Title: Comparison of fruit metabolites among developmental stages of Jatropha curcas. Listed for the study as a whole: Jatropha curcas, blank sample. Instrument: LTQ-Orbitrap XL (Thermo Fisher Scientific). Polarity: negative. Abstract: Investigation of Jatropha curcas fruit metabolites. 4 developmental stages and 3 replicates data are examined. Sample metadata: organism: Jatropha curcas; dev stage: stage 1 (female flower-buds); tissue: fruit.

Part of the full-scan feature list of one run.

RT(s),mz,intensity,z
768,505.082,3.8e5,1
768,597.166,2.6e5,1
768,523.166,1.5e5,-
769,474.081,1.2e6,1
769,205.035,6.3e5,-
769,205.071,4.7e5,-
769,173.009,1.8e5,-
769,290.087,1.5e5,-
771,265.092,7.4e5,1
773,325.113,4.2e5,-
773,381.129,2.2e5,-
776,297.118,4.3e5,-
776,330.166,1.9e5,-
776,259.129,1.9e5,-
776,125.024,1.5e5,-
778,427.144,2.1e5,-
778,327.035,1.5e5,-
783,333.118,2.9e5,-
785,249.097,1.7e5,-
787,191.092,2.0e5,-
787,397.134,1.7e5,-
789,576.156,1.1e6,1
789,309.118,8.1e5,-
789,329.087,3.5e5,-
789,539.124,1.9e5,-
789,368.098,1.7e5,-
790,536.111,1.0e6,1
790,147.066,5.7e5,-
790,530.150,2.1e5,-
790,421.134,1.9e5,-
790,498.185,1.5e5,-
790,566.127,1.4e5,-
792,377.072,5.1e5,-
792,429.160,4.1e5,-
792,350.087,4.0e5,-
792,794.282,3.8e5,-
792,367.043,3.7e5,-
792,551.035,3.6e5,1
792,628.217,2.2e5,-
792,175.025,1.5e5,-
